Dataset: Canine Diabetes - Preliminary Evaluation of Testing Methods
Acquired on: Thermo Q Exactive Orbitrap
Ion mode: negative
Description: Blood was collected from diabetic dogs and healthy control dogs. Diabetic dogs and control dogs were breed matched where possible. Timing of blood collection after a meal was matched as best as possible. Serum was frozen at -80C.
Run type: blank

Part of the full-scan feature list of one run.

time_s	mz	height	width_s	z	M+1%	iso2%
947	220.084	3.0e4	1	-	-	-
947	158.055	2.9e4	2	-	-	-
947	157.062	2.6e4	2	-	-	-
947	168.041	2.6e4	1	-	-	-
947	201.089	2.6e4	3	-	-	-
947	86.024	2.3e4	8	-	-	-
947	226.084	2.1e4	8	-	-	-
947	185.058	2.1e4	5	-	-	-
947	151.051	2.1e4	2	-	-	-
947	119.049	3.5e4	3	-	-	-
947	204.935	2.3e4	4	-	-	-
947	186.914	2.1e4	7	-	-	-
947	375.132	3.2e4	1	-	-	-
948	200.851	2.1e4	3	-	-	-
948	137.892	8.5e4	52	-	-	-
948	112.999	6.4e4	2	-	-	-
948	820.559	2.0e4	1	-	-	-
948	250.887	2.1e4	5	-	-	-
949	221.849	2.3e4	3	-	-	-
949	164.839	2.2e4	4	-	-	-
949	239.105	2.0e4	5	-	-	-
950	218.068	2.4e4	1	-	-	-
950	156.031	4.5e4	1	-	-	-
950	168.031	3.2e4	3	-	-	-
950	195.906	2.4e4	11	-	-	-
950	132.039	5.8e4	29	-	-	-
950	206.068	2.3e4	2	-	-	-
950	211.074	4.5e4	3	-	-	-
950	81.045	4.1e4	3	-	-	-
950	117.029	3.3e4	3	-	-	-
950	252.100	3.0e4	5	-	-	-
950	164.083	2.9e4	2	-	-	-
950	185.047	2.4e4	5	-	-	-
950	241.084	2.3e4	2	-	-	-
950	157.061	2.1e4	3	-	-	-
950	237.089	4.1e4	1	-	-	-
950	164.066	3.9e4	7	-	-	-
950	223.074	3.6e4	3	-	-	-
951	168.041	2.2e4	5	-	-	-
951	98.906	2.1e4	5	-	-	-
951	222.847	2.2e4	4	-	-	-
951	254.852	3.5e4	11	-	-	-
951	94.980	2.9e4	1	-	-	-
951	151.026	2.5e4	2	-	-	-
951	122.055	2.5e4	1	-	-	-
951	155.046	3.5e4	4	-	-	-
951	128.036	2.2e4	3	-	-	-
952	116.961	1.2e5	2	-	-	-
952	144.044	2.5e4	5	-	-	-
952	288.837	2.3e4	4	-	-	-
952	220.084	2.2e4	2	-	-	-
952	123.032	3.5e4	3	-	-	-
952	143.046	2.8e4	5	-	-	-
952	87.020	2.2e4	1	-	-	-
952	191.951	2.2e4	4	-	-	-
952	72.992	2.1e4	1	-	-	-
952	222.847	2.2e4	1	-	-	-
952	139.062	2.0e4	3	-	-	-
953	90.980	3.1e4	3	-	-	-
953	112.999	6.6e4	6	-	-	-
953	160.070	2.3e4	6	-	-	-
953	230.104	2.3e4	1	-	-	-
953	175.026	2.2e4	11	-	-	-
953	119.061	3.1e4	6	-	-	-
953	158.036	2.7e4	5	-	-	-
953	158.072	2.6e4	2	-	-	-
953	201.089	2.1e4	3	-	-	-
953	225.089	6.4e4	39	-	-	-
953	196.063	5.4e4	7	-	-	-
953	108.039	5.2e4	48	-	-	-
953	206.967	4.1e4	6	-	-	-
953	121.060	2.9e4	7	-	-	-
954	149.054	2.0e4	5	-	-	-
954	116.795	2.9e4	2	-	-	-
954	116.962	1.4e5	4	1	7	-
954	132.900	1.3e5	81	-	-	-
954	117.061	2.8e4	2	-	-	-
954	197.058	2.4e4	4	-	-	-
954	98.906	2.2e4	5	-	-	-
955	875.493	2.3e4	1	-	-	-
955	839.601	2.4e4	6	-	-	-
955	116.894	1.2e5	2	-	-	-
955	203.971	2.4e4	4	-	-	-
955	93.020	3.4e4	4	-	-	-
956	174.863	9.3e4	168	-	-	-
956	174.926	3.7e4	3	-	-	-
956	117.046	2.9e4	2	-	-	-
956	217.084	2.1e4	1	-	-	-
956	94.041	3.4e4	2	-	-	-
957	123.031	2.9e4	2	-	-	-
957	97.041	1.1e5	84	-	-	-
957	93.009	1.0e5	4	-	-	-
957	89.014	9.6e4	4	-	-	-
957	141.021	7.2e4	1	-	-	-
957	182.047	6.9e4	4	-	-	-
957	156.031	4.4e4	2	-	-	-
957	102.010	4.1e4	2	-	-	-
957	174.042	3.7e4	6	-	-	-
957	103.018	3.6e4	1	-	-	-
957	167.036	3.1e4	7	-	-	-
957	105.033	3.1e4	2	-	-	-
957	96.020	2.7e4	1	-	-	-
957	144.044	2.7e4	1	-	-	-
957	227.105	2.3e4	2	-	-	-
957	187.082	2.0e4	4	-	-	-
957	178.842	3.2e4	8	-	-	-
957	218.962	2.5e4	3	-	-	-
957	180.900	2.4e4	2	-	-	-
957	84.020	3.1e4	5	-	-	-
957	258.845	2.0e4	5	-	-	-
958	286.841	5.9e4	105	-	-	-
958	119.924	3.0e4	7	-	-	-
958	812.582	2.4e4	5	-	-	-
958	876.502	2.2e4	1	-	-	-
958	116.962	1.1e5	2	-	-	-
958	157.062	2.4e4	5	-	-	-
958	210.821	3.3e4	6	-	-	-
958	137.967	2.1e4	14	-	-	-
958	261.862	2.1e4	2	-	-	-
959	153.031	2.5e4	5	-	-	-
959	221.849	2.1e4	2	-	-	-
959	116.895	1.4e5	2	-	-	-
959	90.980	3.4e4	4	-	-	-
959	290.853	2.2e4	2	-	-	-
959	128.035	2.1e4	4	-	-	-
959	219.853	4.2e4	17	-	-	-
959	92.928	3.6e4	15	-	-	-
960	134.072	1.2e5	92	-	-	-
960	269.131	2.8e4	1	-	-	-
960	134.047	2.6e4	2	-	-	-
960	144.020	2.1e4	2	-	-	-
960	130.028	2.6e4	2	-	-	-
960	320.890	2.1e4	2	-	-	-
960	161.914	2.1e4	5	-	-	-
960	189.078	9.5e4	46	-	-	-
960	108.057	6.8e4	6	-	-	-
960	193.073	5.1e4	7	-	-	-
960	94.041	4.5e4	3	-	-	-
960	79.030	4.0e4	8	-	-	-
960	126.067	3.8e4	1	-	-	-
960	167.057	3.8e4	6	-	-	-
960	178.073	3.7e4	2	-	-	-
960	144.031	3.7e4	2	-	-	-
960	188.094	3.6e4	1	-	-	-
960	182.057	3.4e4	3	-	-	-
960	106.070	3.1e4	1	-	-	-
960	141.030	3.0e4	1	-	-	-
960	180.078	2.9e4	2	-	-	-
960	170.057	2.5e4	1	-	-	-
960	207.089	2.4e4	1	-	-	-
960	220.084	2.4e4	2	-	-	-
960	168.041	2.3e4	4	-	-	-
960	180.041	2.2e4	2	-	-	-
960	122.072	2.0e4	2	-	-	-
960	116.962	1.3e5	5	1	15	-
960	115.051	3.2e4	3	-	-	-
960	91.026	3.2e4	4	-	-	-
960	176.046	2.9e4	2	-	-	-
961	116.795	3.4e4	3	-	-	-
961	839.601	2.1e4	1	-	-	-
961	117.060	4.1e4	3	-	-	-
961	132.032	3.5e4	1	-	-	-
961	112.999	7.2e4	4	-	-	-
961	123.031	3.3e4	1	-	-	-
961	195.906	2.6e4	2	-	-	-
961	162.031	2.5e4	2	-	-	-
961	116.798	2.4e4	2	-	-	-
961	117.063	2.3e4	2	-	-	-
961	192.089	2.3e4	2	-	-	-
962	842.546	2.7e4	1	-	-	-
962	203.057	2.6e4	4	-	-	-
962	172.071	2.1e4	7	-	-	-
962	215.857	2.1e4	14	-	-	-
962	318.779	3.7e4	3	-	-	-
962	836.581	2.1e4	4	-	-	-
962	172.871	2.1e4	16	-	-	-
962	189.042	2.7e4	2	-	-	-
962	181.052	2.0e4	2	-	-	-
963	95.025	1.4e5	3	-	-	-
963	141.021	8.0e4	2	-	-	-
963	159.031	6.1e4	12	-	-	-
963	118.005	4.3e4	2	-	-	-
963	130.028	4.0e4	3	-	-	-
963	144.044	3.9e4	2	-	-	-
963	93.020	3.6e4	6	-	-	-
963	156.031	3.5e4	3	-	-	-
963	120.044	3.1e4	3	-	-	-
963	106.012	2.7e4	1	-	-	-
963	144.020	2.7e4	1	-	-	-
963	119.947	2.7e4	1	-	-	-
963	197.058	2.5e4	1	-	-	-
963	230.104	2.3e4	5	-	-	-
963	203.094	2.3e4	2	-	-	-
963	133.016	2.3e4	4	-	-	-
963	176.859	3.8e4	11	-	-	-
963	201.078	2.9e4	2	-	-	-
963	165.906	2.9e4	7	-	-	-
964	191.951	2.0e4	3	-	-	-
964	812.580	2.2e4	1	-	-	-
964	150.998	2.3e4	2	-	-	-
